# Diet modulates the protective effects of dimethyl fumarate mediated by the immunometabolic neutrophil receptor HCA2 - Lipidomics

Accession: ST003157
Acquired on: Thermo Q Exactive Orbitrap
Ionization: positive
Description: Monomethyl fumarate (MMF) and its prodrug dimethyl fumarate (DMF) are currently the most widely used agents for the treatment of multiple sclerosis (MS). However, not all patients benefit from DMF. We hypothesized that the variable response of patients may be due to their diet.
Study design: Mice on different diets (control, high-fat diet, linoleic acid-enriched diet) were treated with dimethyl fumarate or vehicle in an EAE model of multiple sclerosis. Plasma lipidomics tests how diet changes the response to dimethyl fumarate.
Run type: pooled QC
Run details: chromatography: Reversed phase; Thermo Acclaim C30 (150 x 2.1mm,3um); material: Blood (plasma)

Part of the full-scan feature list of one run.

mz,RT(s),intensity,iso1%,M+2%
502.3228,210,1.7e5,-,-
615.7376,213,3.8e6,95,-
586.3873,213,1.6e6,88,-
884.0628,213,5.2e5,-,-
679.4128,213,4.9e5,54,-
631.7503,213,3.0e5,-,-
769.5041,213,2.8e5,109,-
598.3823,213,2.7e5,-,-
1283.7510,213,1.9e5,-,-
639.4140,213,1.4e5,-,-
668.9989,213,1.1e5,-,-
601.0624,215,2.6e6,105,-
840.0378,215,8.9e5,42,-
571.7119,215,8.7e5,84,-
818.0254,215,8.6e5,86,-
862.0503,215,8.4e5,74,-
587.3904,215,3.8e5,-,-
614.4788,215,3.1e5,-,-
747.4921,215,2.8e5,54,-
557.0365,215,2.7e5,109,-
1238.7215,215,2.7e5,-,-
712.9884,215,1.5e5,-,-
796.0118,216,8.2e5,82,-
492.3412,216,4.8e5,-,-
445.2656,216,3.6e5,-,-
804.5255,219,4.5e6,84,-
532.3335,219,2.0e6,29,-
473.2606,219,6.5e5,24,-
1125.5168,219,3.0e5,63,-
1195.6990,219,1.7e5,-,-
381.2585,219,1.2e5,-,-
782.5129,221,3.9e6,83,-
676.2300,221,2.5e6,49,11
760.5003,221,2.1e6,79,-
614.1774,221,1.2e6,33,-
657.1991,221,6.5e5,42,-
773.9993,221,5.9e5,68,-
526.4281,221,4.2e5,-,-
751.9867,221,4.1e5,56,-
1247.3336,221,4.0e5,66,-
698.2116,221,3.9e5,47,-
706.1417,221,3.4e5,39,-
1231.3394,221,3.0e5,83,-
656.1650,221,2.6e5,50,-
1150.6715,221,2.5e5,-,-
1106.6453,221,1.9e5,-,-
729.9727,221,1.9e5,66,-
674.2354,221,1.9e5,-,-
471.2813,221,1.7e5,-,-
870.8856,221,1.6e5,-,-
345.9813,221,1.0e5,-,-
508.3731,223,3.7e6,27,-
738.4877,223,1.1e6,95,-
369.3814,223,8.3e5,30,-
716.4746,223,5.9e5,93,-
632.1666,223,5.7e5,63,-
684.1601,223,5.2e5,48,-
728.1236,223,4.4e5,31,-
530.3553,223,4.1e5,33,-
631.1590,223,2.9e5,-,-
983.1547,223,2.6e5,60,-
558.3496,223,2.3e5,-,-
411.1692,223,2.1e5,-,-
1005.1364,223,1.8e5,69,-
324.3237,223,1.8e5,-,-
556.3940,223,1.7e5,-,-
720.1933,223,1.5e5,-,-
536.3679,225,1.7e6,29,-
389.9703,225,7.1e5,12,-
666.4303,225,4.1e5,-,-
482.4023,225,3.7e5,-,-
438.3762,225,3.7e5,-,-
694.4618,225,3.3e5,63,-
457.9575,225,2.7e5,-,-
756.9520,225,2.6e5,-,-
430.3864,225,2.4e5,-,-
734.9703,225,2.3e5,-,-
672.4478,225,1.8e5,-,-
899.9010,225,1.7e5,-,-
525.9446,225,1.5e5,-,-
1027.1186,225,1.4e5,-,-
559.1280,227,4.9e6,47,30
415.1248,227,1.4e6,31,14
537.1465,227,1.1e6,54,31
519.1358,227,1.0e6,54,30
445.1173,227,8.0e5,-,-
575.1019,227,7.0e5,-,-
341.1063,227,6.2e5,-,-
407.2532,227,4.5e5,-,-
299.0601,227,4.2e5,-,-
367.9894,227,3.1e5,-,-
322.0754,227,3.0e5,-,-
293.9716,227,2.5e5,-,-
295.9508,227,2.3e5,-,-
267.0881,227,2.1e5,-,-
268.9765,227,2.0e5,-,-
332.9922,227,2.0e5,-,-
871.2194,227,1.9e5,-,-
385.0416,227,1.7e5,-,-
856.2100,227,1.7e5,-,-
